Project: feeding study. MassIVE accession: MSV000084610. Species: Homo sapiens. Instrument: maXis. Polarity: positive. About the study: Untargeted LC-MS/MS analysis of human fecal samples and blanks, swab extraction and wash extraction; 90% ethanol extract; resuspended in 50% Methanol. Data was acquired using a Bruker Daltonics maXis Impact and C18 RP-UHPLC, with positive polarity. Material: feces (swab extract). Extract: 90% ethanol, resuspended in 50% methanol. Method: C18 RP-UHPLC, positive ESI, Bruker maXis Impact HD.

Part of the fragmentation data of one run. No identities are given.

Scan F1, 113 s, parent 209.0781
84.959 6
92.051 5
105.033 13
115.008 5
116.050 17
117.055 5
134.059 5
140.958 7
144.044 23
145.050 6
147.093 11
147.982 5
148.043 5
149.058 9
162.055 100
163.057 15

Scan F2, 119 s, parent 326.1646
107.050 13
110.069 8
127.039 15
148.062 28
162.011 35
190.007 11
220.118 79
221.125 18
233.013 100
234.016 11
247.030 25
261.006 45
264.983 20
265.993 8
267.119 8
280.165 41
309.013 11
326.163 14

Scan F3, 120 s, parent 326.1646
105.071 7
107.048 24
110.068 7
136.060 13
148.062 22
162.010 33
179.116 6
220.030 7
220.119 100
221.117 16
233.013 40
234.015 7
235.100 8
247.031 9
261.006 27
280.001 7
280.166 36
326.163 14

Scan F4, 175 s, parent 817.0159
163.014 2
221.019 10
238.985 9
240.983 4
419.004 100
420.007 15
421.001 85
422.004 11
422.999 21
424.003 2

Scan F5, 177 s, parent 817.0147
163.015 3
221.019 11
223.015 3
238.985 9
240.982 5
417.993 2
419.004 100
420.007 13
421.001 82
422.004 11
422.998 21
424.002 2

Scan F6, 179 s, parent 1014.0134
163.016 36
165.013 13
236.976 14
307.997 14
308.997 14
317.004 28
318.002 33
319.001 14
325.985 26
326.984 36
327.985 27
415.995 50
416.496 15
416.993 100
417.495 36
417.993 93
418.492 23
418.991 41

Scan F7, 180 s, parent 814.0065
163.017 2
221.018 9
238.985 9
240.982 4
326.985 2
419.004 100
420.008 11
421.001 64
422.004 5
422.998 6

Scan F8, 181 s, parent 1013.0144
163.016 19
198.993 16
200.987 17
226.994 15
307.995 17
308.996 14
317.002 25
318.001 36
325.988 27
326.984 37
327.984 18
415.996 44
416.993 100
417.496 24
417.992 78
418.490 22
418.992 38
472.943 18

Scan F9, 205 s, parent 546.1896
83.088 2
126.091 4
138.092 9
213.042 2
249.066 4
295.117 2
385.087 12
386.081 3
389.085 4
390.059 4
403.096 100
404.097 23
405.094 7
407.094 4
546.189 2

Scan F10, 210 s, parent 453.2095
393.209 28
394.214 5
451.215 100
453.212 13

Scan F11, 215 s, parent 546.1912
126.091 4
385.086 11
386.086 3
403.096 100
404.099 25
405.095 7
546.192 3

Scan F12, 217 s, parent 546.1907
126.092 6
180.100 3
236.114 3
237.117 4
251.079 4
277.096 5
295.110 4
303.111 4
385.085 10
386.086 5
403.095 100
404.097 19
405.092 9
481.262 34
482.257 4
497.227 22
498.231 6
546.187 3

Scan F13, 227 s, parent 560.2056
87.045 4
89.060 59
131.069 4
133.085 100
134.090 4
175.095 4
177.112 48
221.138 8
265.165 3
283.174 2
309.187 3
385.086 4
403.096 38
404.097 9
405.094 2
417.110 2
503.303 3
547.332 21

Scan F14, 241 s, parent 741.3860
89.060 2
116.070 1
133.087 1
137.058 1
177.109 1
180.101 1
337.160 1
371.175 1
427.233 1
741.387 100

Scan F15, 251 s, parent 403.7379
89.060 100
102.068 27
133.085 95
144.078 27
174.072 16
177.111 50
180.101 32
196.085 25
207.055 16
218.106 18
221.138 18
233.075 62
240.113 19
251.081 15
277.096 28
279.133 16
321.119 15
381.200 28

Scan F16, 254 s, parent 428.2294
89.060 13
133.085 13
144.077 3
166.089 2
174.072 2
177.111 7
180.101 6
189.044 2
196.087 2
207.054 2
233.069 3
251.077 2
277.095 3
403.710 2
425.218 10
425.722 11
426.222 4
428.229 100

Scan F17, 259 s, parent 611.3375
89.060 14
133.085 14
180.101 16
343.163 19
344.171 31
345.179 99
346.184 26
349.181 13
393.208 13
470.263 100
471.266 32
484.242 43
485.246 15
486.258 82
487.261 27
608.313 56
608.816 35
609.323 64

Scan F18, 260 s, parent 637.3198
343.164 38
344.172 100
345.175 22
346.178 3
468.247 2
469.255 18
470.259 7
512.237 13
513.240 5
633.836 4
634.339 4
637.321 43

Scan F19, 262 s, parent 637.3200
180.100 2
343.164 34
344.171 100
345.175 21
346.178 2
469.255 15
470.258 4
510.219 2
512.237 12
513.241 3
633.837 11
634.338 11
634.840 3
637.320 34

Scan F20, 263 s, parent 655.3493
89.060 6
133.085 8
177.112 3
180.101 2
217.104 2
261.130 3
305.156 4
341.147 5
349.181 3
393.208 5
437.235 6
481.259 4
525.286 2
652.339 22
652.841 15
653.340 6
653.839 2
655.347 100

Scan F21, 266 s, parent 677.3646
89.060 7
133.085 7
177.112 3
261.129 3
305.156 5
321.178 3
349.181 5
359.130 2
377.136 2
393.207 6
437.234 6
481.260 6
525.282 4
674.352 22
674.856 13
675.355 7
675.855 3
677.361 100

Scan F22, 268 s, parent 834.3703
180.101 100
181.104 11
305.185 11
306.188 2
530.193 11
531.197 4

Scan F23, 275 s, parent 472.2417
124.075 5
168.065 9
180.101 100
181.104 11
303.168 13
304.173 2
345.144 4
347.157 18
348.161 4
469.304 2

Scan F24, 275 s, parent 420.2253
83.085 4
126.090 4
130.065 2
164.070 3
180.101 13
235.121 4
236.126 3
294.133 3
295.142 100
296.145 21
297.148 3
420.223 3

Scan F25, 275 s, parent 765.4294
87.043 15
89.059 35
133.085 100
137.057 10
155.068 9
166.088 9
177.111 30
180.100 38
197.079 11
349.178 10
393.212 14
437.235 18
481.257 22
494.227 9
525.290 16
569.308 10
762.405 23
762.904 20

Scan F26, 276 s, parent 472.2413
124.075 4
168.066 6
168.101 3
180.101 100
181.104 12
303.169 11
304.171 3
345.144 5
347.157 16
348.161 3
469.307 4

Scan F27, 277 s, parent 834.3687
180.101 100
181.104 10
303.168 3
305.184 14
306.187 4
530.192 14
531.195 4
831.453 5
831.951 5
832.453 3

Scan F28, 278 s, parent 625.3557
180.100 12
301.152 14
329.148 5
343.163 15
344.171 34
345.175 7
466.231 10
468.247 100
469.251 32
470.257 7
477.985 5
540.003 13
558.011 4
593.330 76
594.333 32
595.334 8
622.025 93
623.027 22

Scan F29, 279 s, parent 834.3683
89.058 2
133.084 3
180.100 100
181.104 10
303.169 8
305.184 12
306.186 3
403.092 4
530.192 12
531.196 4
831.449 46
831.952 41
832.451 20

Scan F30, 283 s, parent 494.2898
247.168 3
396.324 47
397.327 15
398.331 3
414.334 100
415.336 32
416.340 4
461.248 3
494.290 14

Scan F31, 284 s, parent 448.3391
128.070 15
161.131 3
255.209 2
273.220 3
430.329 100
431.332 32
432.334 4

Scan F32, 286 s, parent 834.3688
180.101 100
181.104 12
305.184 11
306.188 2
530.193 19
531.195 6

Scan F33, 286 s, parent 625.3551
180.101 12
301.154 5
303.168 8
343.161 3
344.172 6
413.974 3
455.984 3
466.234 3
468.247 14
469.250 5
475.990 3
477.985 4
540.003 12
558.011 5
593.330 10
594.332 5
622.024 100
623.028 22

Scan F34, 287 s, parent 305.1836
81.068 5
120.079 10
121.088 7
126.092 6
130.999 12
136.111 5
138.090 12
139.004 8
159.083 6
159.118 5
162.089 6
180.101 100
181.106 9
203.148 5
241.097 6
245.125 5
259.143 6
301.151 6

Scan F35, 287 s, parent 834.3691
180.100 100
181.104 12
305.184 9
306.188 2
530.192 18
531.195 5

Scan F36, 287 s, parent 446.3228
128.070 10
161.132 3
180.100 5
271.204 4
428.313 100
429.317 32
430.327 34
431.332 7

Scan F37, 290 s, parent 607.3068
124.074 6
180.100 100
181.104 10
182.081 3
257.162 5
301.152 18
302.154 4
303.168 49
304.171 6
315.131 17
316.136 4
317.147 72
318.150 15
347.158 4
482.224 7
519.225 4
537.234 6
555.244 13

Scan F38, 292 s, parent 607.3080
124.074 5
164.069 2
180.100 100
181.104 11
182.080 3
301.152 12
302.157 3
303.168 39
304.171 8
315.131 4
317.148 11
347.159 3
482.226 3
484.241 2

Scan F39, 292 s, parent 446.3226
128.069 17
161.131 4
180.101 2
271.204 5
428.312 100
429.316 33
430.327 13
431.331 3

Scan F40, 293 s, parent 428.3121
100.075 11
123.040 10
128.069 19
133.100 11
134.096 8
151.107 7
159.115 10
165.090 8
168.101 13
173.133 8
180.099 15
209.074 14
223.091 9
255.096 8
291.192 8
301.191 10
426.263 8
428.313 100

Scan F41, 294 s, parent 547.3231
126.090 5
157.131 8
180.101 9
225.138 4
271.143 7
272.149 36
273.151 6
297.157 36
298.165 100
299.169 22
303.168 3
420.224 10
421.228 6
422.240 53
423.245 22
424.252 5
545.309 11
547.324 46

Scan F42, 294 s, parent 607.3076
124.075 4
164.070 2
180.100 100
181.104 10
182.082 3
287.136 3
301.153 16
302.155 3
303.167 45
304.170 5
315.131 4
317.147 14
318.150 2
319.162 6
347.158 2
482.223 2
484.240 7
605.285 3

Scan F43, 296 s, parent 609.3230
124.074 7
164.069 3
180.100 100
181.104 12
182.079 5
287.137 4
301.152 7
303.167 44
304.171 8
317.145 5
319.162 2
482.225 4
484.240 7

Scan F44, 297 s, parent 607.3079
124.075 6
164.069 4
180.100 100
181.104 10
182.080 7
287.137 5
301.152 11
303.168 31
304.170 5
317.147 3
482.225 3
484.240 6

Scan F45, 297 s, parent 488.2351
123.041 10
149.094 12
152.068 11
154.086 10
166.085 21
168.100 18
180.100 40
181.103 10
182.080 60
194.081 22
209.078 13
227.100 12
251.135 18
293.184 10
295.163 100
296.168 16
323.159 11
486.307 10

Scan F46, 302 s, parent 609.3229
124.075 6
164.069 3
180.100 100
181.104 10
182.079 6
287.138 3
303.167 27
304.171 5
305.181 2
317.147 3
484.240 7
485.243 2

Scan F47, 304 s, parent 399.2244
107.048 26
108.080 28
123.040 8
126.092 9
150.090 18
159.114 6
168.100 100
169.104 8
180.101 10
200.128 10
209.076 10
231.147 7
233.159 8
259.140 14
272.127 8
274.140 13
275.170 15
293.184 6

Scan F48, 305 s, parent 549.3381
299.173 63
300.180 100
301.184 22
302.187 3
424.255 14
425.262 19
426.267 7
547.324 2
549.338 27

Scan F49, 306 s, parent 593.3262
299.136 27
300.139 5
301.150 4
343.163 3
344.170 7
345.175 3
406.207 2
464.212 3
465.215 6
466.229 100
467.232 29
468.243 11
469.247 3
470.260 3
591.311 29
593.326 11

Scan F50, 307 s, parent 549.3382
299.173 59
300.180 100
301.184 20
302.187 3
424.255 11
425.262 16
426.267 7
547.327 2
549.338 23

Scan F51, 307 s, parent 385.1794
109.063 3
123.040 10
133.097 5
145.101 6
155.106 3
163.072 5
168.101 4
179.103 5
180.102 6
181.082 6
195.135 5
197.077 7
225.079 4
237.109 4
255.117 11
321.248 5
339.258 4
383.287 100

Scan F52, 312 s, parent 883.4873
180.098 10
343.162 10
466.230 28
467.236 9
468.241 12
589.299 8
591.311 100
592.316 44
593.323 18
594.328 11
595.332 5
633.320 7
758.403 11
759.412 11
760.424 10
761.427 5
881.476 17
883.485 75

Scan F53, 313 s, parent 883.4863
180.100 9
343.163 21
466.229 22
468.245 35
469.249 15
589.300 12
591.312 61
592.316 23
593.327 33
594.333 10
633.327 13
634.326 10
758.404 14
759.413 15
760.419 21
761.426 14
881.472 33
883.486 100

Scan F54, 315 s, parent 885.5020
180.100 8
343.161 10
456.245 5
466.227 5
468.246 23
469.248 8
581.326 4
591.310 9
592.317 5
593.327 28
594.329 11
595.335 4
759.411 5
760.421 19
761.422 9
882.472 5
883.486 26
885.502 100

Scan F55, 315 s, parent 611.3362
108.080 5
126.090 4
148.074 8
150.090 31
151.093 5
166.084 30
168.100 100
169.104 10
180.100 41
181.103 4
233.162 5
273.157 6
275.173 42
276.174 7
291.168 8
293.183 78
294.186 18
611.336 5

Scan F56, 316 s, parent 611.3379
108.080 7
126.090 5
148.073 6
150.090 34
151.094 4
166.084 13
168.100 100
169.103 10
180.100 29
181.104 5
233.162 7
275.172 36
276.177 6
293.183 74
294.185 11
301.153 4
303.166 3
319.162 3

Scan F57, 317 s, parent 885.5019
180.100 14
343.162 18
466.227 11
467.238 11
468.244 37
469.250 11
581.329 5
591.312 20
592.316 7
593.327 48
594.330 17
595.338 9
759.416 7
760.418 30
761.424 13
882.474 5
883.487 48
885.502 100

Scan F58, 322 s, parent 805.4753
148.109 22
165.137 6
180.099 78
181.103 9
192.100 4
209.076 3
209.126 24
293.182 7
305.183 44
306.184 8
379.289 5
388.217 23
389.224 5
501.302 20
502.306 5
513.301 100
514.305 28
515.304 5

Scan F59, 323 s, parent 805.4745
89.058 10
133.084 15
148.110 27
165.136 7
166.087 6
177.110 9
180.099 100
181.102 15
209.126 26
293.182 11
305.182 43
306.184 12
379.290 11
388.217 30
501.303 11
502.304 6
513.300 99
514.306 31

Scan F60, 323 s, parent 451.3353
119.085 43
121.100 65
133.098 57
145.100 63
147.114 86
154.096 47
159.113 78
161.130 44
169.100 47
183.116 47
197.130 41
211.145 42
213.161 47
225.159 41
251.176 51
253.192 45
379.296 100
397.304 62

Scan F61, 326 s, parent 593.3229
89.058 25
133.083 15
177.110 14
180.099 37
255.117 14
301.150 95
302.154 20
303.166 14
330.093 23
345.175 28
413.234 14
466.143 40
466.228 15
470.259 46
471.259 19
529.208 20
591.307 14
593.322 100

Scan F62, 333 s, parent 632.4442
89.058 12
123.038 10
133.082 11
177.107 9
180.097 17
223.138 100
224.141 12
241.148 8
285.149 15
311.134 11
374.296 18
398.294 19
399.299 7
444.177 12
462.191 19
463.192 6
488.323 8
632.446 28

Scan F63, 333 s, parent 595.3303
89.057 33
124.077 20
133.082 53
134.093 38
144.073 13
166.083 16
177.107 26
178.081 35
180.097 100
221.131 13
301.146 24
303.162 16
344.166 15
345.170 37
470.251 63
471.252 27
593.320 18
595.332 43

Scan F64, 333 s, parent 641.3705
89.057 26
123.038 15
133.081 17
164.103 27
166.082 22
168.099 11
180.095 21
206.112 65
207.114 10
209.073 11
222.105 10
224.121 100
225.125 21
237.101 10
301.147 10
339.128 9
349.202 48
350.206 15

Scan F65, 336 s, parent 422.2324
108.079 3
130.062 100
131.065 9
133.096 4
149.128 4
157.095 4
159.112 4
161.126 4
168.097 48
169.099 7
180.097 26
185.127 3
199.143 4
213.158 4
293.178 6
295.138 6
367.290 4
385.298 8

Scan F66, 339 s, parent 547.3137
255.142 32
256.146 8
362.213 5
420.219 5
421.223 4
422.233 100
423.236 29
424.238 4
545.329 4
547.314 23

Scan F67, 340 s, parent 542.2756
123.037 12
123.076 7
162.108 52
180.098 10
181.077 12
187.142 6
209.072 12
211.086 6
223.088 7
235.124 7
255.143 37
293.172 6
362.213 9
420.216 17
421.220 8
422.234 100
483.201 6
539.303 6

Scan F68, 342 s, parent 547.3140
97.063 6
123.039 8
145.096 6
180.098 5
181.078 8
193.078 7
197.073 6
209.074 7
211.091 6
255.143 33
295.145 6
362.217 6
420.220 7
421.221 5
422.233 100
423.236 33
545.332 32
547.322 29

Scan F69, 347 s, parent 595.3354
124.073 4
180.098 100
181.101 13
303.163 27
304.166 6
305.178 3
345.173 4
470.254 7
471.258 2

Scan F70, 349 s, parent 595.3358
124.072 5
180.098 100
181.101 13
303.164 26
304.167 4
305.176 3
345.173 4
470.253 5

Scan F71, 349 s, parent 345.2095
146.057 33
147.052 19
161.068 7
162.051 7
172.035 7
184.073 16
185.070 8
187.084 9
199.084 9
205.058 9
206.064 14
216.061 8
219.072 19
240.227 21
284.194 38
285.190 100
286.194 17
345.211 28

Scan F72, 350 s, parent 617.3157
148.069 8
180.098 16
197.076 9
202.079 60
203.089 9
209.076 6
313.146 25
314.150 6
315.162 100
316.165 20
325.145 18
326.150 5
327.161 27
328.167 6
455.976 7
477.981 8
539.996 21
617.318 13

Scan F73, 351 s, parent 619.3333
148.070 13
180.097 9
202.080 64
203.082 5
313.148 3
315.161 100
316.165 18
317.168 2
327.162 34
328.164 7
351.950 3
393.960 3
415.967 3
475.982 3
477.981 5
539.993 17
558.002 6
619.333 25

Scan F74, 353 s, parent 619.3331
137.054 4
148.069 17
180.100 7
202.080 62
203.082 7
315.162 100
316.164 19
327.162 31
328.161 5
331.947 5
393.962 9
415.963 6
455.980 8
475.984 13
477.977 15
539.994 37
558.005 9
619.331 28
